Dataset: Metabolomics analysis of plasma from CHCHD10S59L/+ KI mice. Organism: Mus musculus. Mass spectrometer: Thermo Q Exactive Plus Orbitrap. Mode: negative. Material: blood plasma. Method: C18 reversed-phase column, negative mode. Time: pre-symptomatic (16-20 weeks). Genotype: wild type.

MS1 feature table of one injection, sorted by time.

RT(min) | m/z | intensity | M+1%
10.59 | 413.266 | 7.2e5 | -
10.59 | 305.138 | 4.4e5 | -
10.59 | 379.060 | 3.0e5 | -
10.59 | 157.011 | 2.9e5 | -
10.59 | 136.891 | 2.6e5 | -
10.59 | 294.953 | 1.9e5 | -
10.59 | 552.403 | 1.9e5 | -
10.59 | 373.125 | 1.8e5 | -
10.60 | 441.171 | 9.5e5 | 35
10.60 | 273.135 | 3.3e5 | -
10.60 | 453.191 | 3.3e5 | -
10.60 | 411.250 | 2.5e5 | -
10.60 | 100.932 | 7.1e5 | -
10.60 | 169.086 | 4.4e5 | -
10.60 | 132.941 | 4.2e5 | -
10.60 | 682.319 | 3.3e5 | -
10.60 | 467.313 | 2.6e5 | -
10.60 | 407.207 | 2.6e5 | -
10.60 | 217.017 | 2.1e5 | -
10.60 | 194.924 | 2.1e5 | -
10.60 | 166.924 | 2.0e5 | -
10.61 | 164.927 | 4.9e5 | -
10.61 | 118.926 | 4.1e5 | -
10.61 | 259.119 | 3.3e5 | -
10.61 | 185.081 | 2.8e5 | -
10.61 | 225.113 | 2.6e5 | -
10.61 | 403.198 | 2.4e5 | -
10.61 | 117.918 | 9.9e5 | -
10.61 | 102.956 | 7.6e5 | -
10.61 | 415.282 | 3.4e5 | -
10.61 | 104.953 | 3.1e5 | -
10.61 | 184.915 | 3.1e5 | -
10.61 | 503.214 | 2.9e5 | -
10.61 | 397.187 | 2.7e5 | -
10.61 | 110.975 | 2.5e5 | -
10.61 | 520.911 | 2.0e5 | -
10.61 | 114.989 | 1.9e5 | -
10.62 | 341.198 | 3.3e5 | -
10.62 | 399.251 | 2.3e5 | -
10.62 | 546.276 | 2.1e5 | -
10.62 | 143.034 | 2.1e5 | -
10.62 | 383.208 | 7.5e5 | 23
10.62 | 276.049 | 2.4e5 | -
10.62 | 313.166 | 2.2e5 | -
10.63 | 339.229 | 1.2e6 | -
10.63 | 308.223 | 2.7e5 | -
10.63 | 178.948 | 2.5e5 | -
10.63 | 327.193 | 1.8e5 | -
10.63 | 208.061 | 7.6e5 | -
10.63 | 388.234 | 2.8e5 | -
10.63 | 164.071 | 3.9e5 | -
10.63 | 326.234 | 3.3e5 | -
10.63 | 403.234 | 2.4e5 | -
10.64 | 340.233 | 2.1e5 | -
10.64 | 199.134 | 4.4e5 | -
10.65 | 146.938 | 3.3e5 | -
10.65 | 299.151 | 3.2e5 | -
10.65 | 167.032 | 2.5e5 | -
10.65 | 118.926 | 3.6e5 | -
10.66 | 341.115 | 2.5e5 | -
10.66 | 612.317 | 3.4e5 | -
10.67 | 200.129 | 4.6e5 | 15
10.67 | 364.227 | 2.1e5 | -
10.67 | 259.155 | 2.5e5 | -
10.68 | 537.221 | 3.2e5 | 28
10.68 | 377.120 | 2.0e5 | -
10.68 | 309.133 | 6.4e5 | 15
10.70 | 434.223 | 2.7e5 | 23
10.71 | 387.240 | 5.5e5 | 17
10.71 | 237.075 | 1.3e6 | 11
10.71 | 211.059 | 5.9e5 | -
10.71 | 305.062 | 2.3e5 | -
10.72 | 372.240 | 1.2e6 | 21
10.72 | 157.086 | 1.1e6 | -
10.72 | 221.118 | 1.0e6 | 17
10.72 | 241.145 | 6.1e5 | -
10.72 | 225.074 | 4.3e5 | -
10.72 | 185.118 | 2.3e5 | -
10.72 | 448.949 | 3.9e5 | -
10.72 | 348.955 | 2.0e5 | -
10.73 | 241.106 | 3.9e5 | -
10.73 | 173.118 | 1.4e6 | 8
10.73 | 118.926 | 3.1e5 | -
10.73 | 276.092 | 2.1e5 | -
10.74 | 280.967 | 2.9e5 | -
10.75 | 285.171 | 3.0e5 | -
10.75 | 209.118 | 5.2e5 | 17
10.76 | 283.156 | 1.2e6 | 18
10.76 | 305.137 | 3.1e5 | -
10.76 | 207.102 | 2.4e5 | -
10.76 | 253.145 | 3.8e5 | -
10.76 | 393.229 | 3.6e5 | -
10.76 | 544.259 | 2.9e5 | 34
10.76 | 308.224 | 2.3e5 | -
10.76 | 475.230 | 2.3e5 | -
10.77 | 197.118 | 8.2e5 | 14
10.77 | 373.086 | 7.3e5 | 18
10.77 | 367.069 | 4.2e5 | 16
10.77 | 326.234 | 3.3e5 | 21
10.77 | 337.038 | 3.1e5 | -
10.77 | 435.201 | 3.1e5 | -
10.77 | 363.182 | 2.7e5 | 22
10.77 | 295.070 | 2.0e5 | -
10.77 | 292.087 | 1.9e5 | -
10.77 | 299.082 | 8.0e5 | 13
10.77 | 441.074 | 3.1e5 | -
10.77 | 435.057 | 2.4e5 | -
10.77 | 378.190 | 2.1e5 | -
10.78 | 145.050 | 6.2e5 | -
10.78 | 271.156 | 3.3e5 | -
10.79 | 311.177 | 5.7e5 | -
10.80 | 245.140 | 2.6e5 | 21
10.80 | 221.082 | 2.8e5 | -
10.82 | 371.256 | 4.9e5 | 20
10.82 | 489.175 | 2.1e5 | -
10.82 | 309.133 | 2.0e5 | -
10.83 | 467.193 | 8.4e5 | 24
10.83 | 287.151 | 7.0e5 | 17
10.83 | 313.166 | 5.3e5 | 20
10.83 | 389.032 | 3.9e5 | -
10.83 | 214.087 | 3.4e5 | 21
10.84 | 117.918 | 6.7e5 | -
10.84 | 256.192 | 5.6e5 | 16
10.84 | 375.182 | 5.1e5 | 26
10.84 | 256.939 | 2.4e5 | -
10.84 | 188.951 | 3.9e5 | -
10.84 | 389.198 | 2.3e5 | -
10.85 | 385.224 | 8.6e5 | 21
10.85 | 361.203 | 5.9e5 | 26
10.85 | 190.948 | 2.9e5 | -
10.85 | 417.214 | 2.3e5 | 24
10.86 | 323.040 | 1.8e5 | -
10.86 | 285.182 | 4.2e5 | 16
10.86 | 267.122 | 2.3e5 | -
10.86 | 453.212 | 1.9e5 | -
10.87 | 118.926 | 3.3e5 | -
10.87 | 507.224 | 3.0e5 | 31
10.87 | 223.134 | 2.4e5 | 20
10.87 | 409.224 | 3.7e5 | -
10.87 | 543.282 | 2.0e5 | 36
10.88 | 530.280 | 4.8e5 | -
10.88 | 395.256 | 2.1e5 | 22
10.88 | 118.926 | 3.1e5 | -
10.89 | 259.155 | 2.2e5 | -
10.89 | 180.102 | 6.1e5 | 12
10.89 | 121.064 | 2.4e5 | -
10.91 | 201.149 | 9.7e5 | 11
10.91 | 146.960 | 5.1e5 | -
10.91 | 193.087 | 4.7e5 | -
10.91 | 255.124 | 3.6e5 | 15
10.92 | 249.111 | 7.7e5 | 13
10.92 | 373.227 | 3.2e5 | -
10.92 | 445.245 | 2.3e5 | -
10.92 | 337.250 | 2.0e5 | -
10.92 | 317.099 | 1.9e5 | -
10.92 | 183.138 | 3.9e5 | -
10.93 | 469.202 | 6.2e5 | 39
10.93 | 540.366 | 4.3e5 | 36
10.93 | 539.280 | 3.8e5 | 32
10.93 | 349.003 | 2.3e5 | -
10.94 | 213.113 | 7.6e5 | -
10.94 | 146.960 | 4.7e5 | -
10.94 | 351.218 | 3.4e5 | -
10.94 | 313.120 | 7.8e5 | -
10.95 | 109.985 | 4.1e5 | -
10.95 | 319.153 | 3.3e5 | 23
10.95 | 343.061 | 2.0e5 | -
10.95 | 371.105 | 2.0e5 | -
10.95 | 156.139 | 8.0e5 | 12
10.95 | 342.102 | 5.5e5 | 24
10.95 | 177.091 | 5.0e5 | -
10.95 | 311.123 | 4.8e5 | 17
10.95 | 79.956 | 2.4e5 | -
10.95 | 225.149 | 2.3e5 | -
10.95 | 226.145 | 2.2e5 | -
10.95 | 696.391 | 2.0e5 | -
10.95 | 264.158 | 6.5e5 | -
10.95 | 228.160 | 3.4e5 | -
10.95 | 195.102 | 2.6e5 | -
10.95 | 507.342 | 2.2e5 | 44
10.96 | 528.264 | 1.0e6 | 30
10.96 | 372.135 | 6.2e5 | -
10.96 | 446.139 | 5.1e5 | 22
10.96 | 300.135 | 3.9e5 | -
10.96 | 440.122 | 3.7e5 | -
10.96 | 326.129 | 2.2e5 | -
10.96 | 278.153 | 2.1e5 | -
10.96 | 626.312 | 2.4e5 | -
10.96 | 241.108 | 2.2e5 | -
10.97 | 118.926 | 3.2e5 | -
10.97 | 266.152 | 9.5e5 | 8
10.97 | 287.151 | 9.4e5 | 16
10.97 | 121.064 | 8.1e5 | -
10.97 | 544.260 | 2.8e5 | -
10.97 | 514.127 | 2.3e5 | -
10.98 | 437.217 | 7.1e5 | 27
10.98 | 336.998 | 4.5e5 | -
10.98 | 202.022 | 2.8e5 | -
10.98 | 530.280 | 6.5e5 | 28
10.99 | 333.136 | 5.9e5 | 18
10.99 | 393.265 | 4.5e5 | 22
10.99 | 118.926 | 3.7e5 | -
10.99 | 309.133 | 2.4e5 | -
10.99 | 79.956 | 2.2e5 | -
10.99 | 371.125 | 1.8e5 | -
10.99 | 121.065 | 7.9e5 | -
10.99 | 383.244 | 5.4e5 | -
10.99 | 330.981 | 2.8e5 | -
10.99 | 505.204 | 2.4e5 | 27
10.99 | 352.213 | 2.6e5 | -
10.99 | 404.986 | 2.5e5 | -
10.99 | 398.969 | 2.1e5 | -
10.99 | 204.021 | 2.0e5 | -
11.00 | 207.102 | 2.2e5 | -
11.01 | 211.134 | 1.3e6 | 15
11.02 | 465.323 | 1.2e6 | 36
11.02 | 533.310 | 4.9e5 | 38
11.02 | 250.076 | 3.4e5 | -
11.02 | 191.107 | 2.5e5 | -
11.02 | 321.133 | 1.9e5 | -
11.03 | 303.172 | 5.3e5 | 17
11.03 | 273.135 | 1.9e5 | -
11.03 | 253.145 | 1.0e6 | 21
11.04 | 209.154 | 4.9e5 | -
11.04 | 267.144 | 3.1e5 | -
11.04 | 229.144 | 1.4e6 | 14
11.04 | 272.187 | 5.7e5 | -
11.04 | 146.960 | 5.1e5 | -
11.04 | 304.213 | 4.9e5 | -
11.04 | 396.259 | 2.2e5 | -
11.04 | 323.148 | 6.1e5 | 17
11.04 | 313.203 | 1.9e5 | -
11.05 | 392.206 | 7.5e5 | 19
11.05 | 118.926 | 3.7e5 | -
11.05 | 460.194 | 2.3e5 | -
11.05 | 290.198 | 2.2e5 | -
11.05 | 262.145 | 2.0e5 | -
11.06 | 395.256 | 9.8e5 | -
11.06 | 526.249 | 3.7e5 | 40
11.06 | 209.118 | 2.6e5 | -
11.06 | 233.118 | 4.2e5 | -
11.06 | 325.166 | 2.0e5 | -
11.07 | 571.178 | 1.9e5 | 31
11.07 | 353.234 | 4.0e5 | 18
11.08 | 503.191 | 7.1e5 | 30
11.08 | 210.150 | 3.5e5 | -
11.08 | 357.204 | 2.1e5 | -
11.09 | 431.229 | 5.5e5 | 22
11.09 | 269.140 | 2.1e5 | -
11.09 | 439.271 | 2.0e5 | -
11.09 | 399.203 | 3.7e5 | -
11.09 | 417.190 | 3.1e5 | -
11.09 | 299.187 | 2.5e5 | 15
11.09 | 367.224 | 2.4e5 | 23
11.10 | 255.160 | 2.4e5 | -
11.11 | 310.211 | 2.6e5 | -
11.12 | 465.209 | 1.3e6 | -
11.12 | 647.345 | 6.0e5 | 44
11.12 | 343.213 | 4.8e5 | -
11.12 | 532.290 | 2.9e5 | 30
11.12 | 527.180 | 2.3e5 | 53
11.12 | 331.190 | 1.9e5 | -
11.12 | 285.171 | 2.2e5 | -
11.13 | 464.302 | 1.4e6 | 29
11.13 | 309.171 | 2.5e5 | -
11.13 | 409.271 | 1.0e6 | 24
11.13 | 369.240 | 4.9e5 | -
11.13 | 225.113 | 5.0e5 | 14
11.13 | 495.218 | 2.7e5 | 34
11.14 | 450.287 | 4.8e5 | 30
11.14 | 191.107 | 3.7e5 | 20
11.14 | 601.184 | 2.0e5 | -
11.15 | 171.102 | 4.8e5 | 13
11.15 | 327.182 | 3.7e5 | 17
11.15 | 429.177 | 1.9e5 | -
11.15 | 173.118 | 7.8e5 | -
11.15 | 514.285 | 6.3e5 | 28
11.15 | 391.250 | 3.0e5 | 25
11.15 | 313.098 | 2.6e5 | -
11.15 | 357.204 | 2.5e5 | -
11.15 | 353.034 | 2.2e5 | -
11.16 | 484.220 | 3.1e5 | -
11.16 | 387.102 | 3.0e5 | -
11.16 | 411.076 | 2.7e5 | 22
11.16 | 214.145 | 7.8e5 | 11
11.16 | 319.114 | 6.6e5 | -
11.16 | 373.141 | 2.5e5 | 20
11.17 | 554.382 | 6.5e5 | -
11.17 | 287.187 | 2.3e5 | 30
11.17 | 399.240 | 2.5e5 | 34
11.17 | 640.328 | 6.3e5 | 34
11.17 | 323.148 | 5.5e5 | -
11.17 | 462.287 | 5.5e5 | 26
11.17 | 533.197 | 4.3e5 | -
11.17 | 387.193 | 3.1e5 | -
11.17 | 466.212 | 3.0e5 | -
11.18 | 395.206 | 1.2e6 | 21
11.18 | 227.129 | 5.9e5 | 14
11.18 | 522.356 | 4.4e5 | 40
11.18 | 463.194 | 3.1e5 | -
11.18 | 365.210 | 3.0e5 | -
11.18 | 459.192 | 2.9e5 | -
11.18 | 555.385 | 2.1e5 | -
11.18 | 608.302 | 2.0e5 | 40
11.18 | 309.208 | 1.2e6 | 19
11.19 | 247.134 | 1.9e5 | -
11.19 | 270.208 | 2.2e5 | -
11.21 | 253.145 | 3.7e5 | 16
11.21 | 495.224 | 2.4e5 | -
11.21 | 331.192 | 9.3e5 | 24
11.21 | 313.203 | 3.6e5 | 23
11.21 | 255.122 | 2.2e5 | -
11.21 | 258.171 | 2.1e5 | -
11.22 | 187.133 | 8.3e5 | 12
11.22 | 323.187 | 3.3e5 | 23
11.22 | 483.218 | 9.3e5 | -
11.22 | 381.229 | 5.1e5 | 27
11.22 | 199.043 | 4.9e5 | 12
11.22 | 401.219 | 3.1e5 | -
11.22 | 241.145 | 2.0e5 | -
11.22 | 387.243 | 4.6e5 | -
11.23 | 134.894 | 3.6e5 | -
11.23 | 345.229 | 3.5e5 | 20
11.23 | 351.266 | 2.2e5 | 24
11.24 | 118.926 | 3.4e5 | -
11.24 | 185.118 | 2.8e5 | -
11.24 | 329.177 | 2.0e5 | -
11.24 | 507.199 | 4.8e5 | 25
11.24 | 393.229 | 3.8e5 | 26
11.25 | 325.203 | 9.0e5 | 19
11.25 | 213.149 | 7.6e5 | 13
11.25 | 372.240 | 4.8e5 | 19
11.25 | 259.192 | 4.7e5 | 19
11.25 | 410.222 | 2.5e5 | 24
11.26 | 311.187 | 1.4e6 | 22
11.26 | 333.169 | 3.3e5 | 19
11.26 | 487.307 | 2.7e5 | 32
11.26 | 488.239 | 2.6e5 | 30
11.26 | 393.191 | 2.0e5 | -
11.26 | 353.198 | 2.5e5 | -
11.27 | 146.960 | 5.9e5 | -
11.27 | 117.918 | 7.7e5 | -
11.27 | 633.365 | 2.2e5 | 41
11.27 | 354.229 | 1.1e6 | 25
11.27 | 365.234 | 2.6e5 | -
11.27 | 438.287 | 1.9e5 | -
11.28 | 358.261 | 8.0e5 | -
11.28 | 211.134 | 6.7e5 | 13
11.28 | 526.249 | 1.8e5 | -
11.28 | 207.139 | 1.9e5 | -
11.29 | 283.153 | 7.6e5 | 12
11.29 | 227.129 | 6.7e5 | 14
11.29 | 289.203 | 3.8e5 | -
11.30 | 363.219 | 3.6e5 | 35
11.30 | 351.141 | 2.7e5 | -
11.30 | 256.192 | 8.1e5 | 17
11.30 | 443.157 | 2.7e5 | 19
11.30 | 237.150 | 2.5e5 | -
11.30 | 270.172 | 1.9e5 | -
11.31 | 295.109 | 3.3e5 | 20
11.31 | 229.087 | 3.0e5 | -
11.32 | 545.280 | 2.7e5 | -
11.32 | 307.117 | 1.3e6 | 13
11.32 | 485.292 | 3.4e5 | 30
11.32 | 495.218 | 2.9e5 | 36
11.32 | 375.104 | 2.7e5 | -
11.32 | 154.063 | 2.2e5 | -
11.33 | 409.271 | 1.2e6 | 27
11.33 | 228.160 | 3.1e5 | -
11.33 | 487.308 | 2.6e5 | 43
11.34 | 338.234 | 2.3e5 | -
11.34 | 115.039 | 2.2e5 | -
11.35 | 374.255 | 4.6e5 | -
11.35 | 417.190 | 4.3e5 | 28
11.36 | 405.151 | 6.7e5 | 21
11.36 | 615.340 | 6.5e5 | 36
11.36 | 242.140 | 3.0e5 | 19
11.36 | 473.139 | 2.8e5 | 19
11.36 | 393.265 | 2.4e5 | -
11.36 | 283.192 | 2.0e5 | -
11.36 | 637.322 | 5.1e5 | 38
11.36 | 368.217 | 3.6e5 | -
11.36 | 118.926 | 3.0e5 | -
11.36 | 467.122 | 2.0e5 | -
11.36 | 399.134 | 1.8e5 | -
11.37 | 559.109 | 2.6e5 | 28
11.37 | 497.139 | 8.1e5 | 24
11.37 | 587.360 | 8.0e5 | 34
11.37 | 393.102 | 6.1e5 | 26
11.37 | 609.342 | 6.1e5 | 33
11.37 | 329.153 | 3.7e5 | 25
11.38 | 309.171 | 7.3e5 | 17
11.38 | 423.135 | 6.2e5 | 23
11.38 | 491.122 | 4.7e5 | 22
11.38 | 351.135 | 4.0e5 | 21
11.38 | 376.099 | 3.1e5 | 26
11.38 | 341.197 | 3.1e5 | 32
11.38 | 399.203 | 3.0e5 | 18
11.39 | 419.206 | 3.5e5 | 25
11.39 | 565.127 | 3.3e5 | -
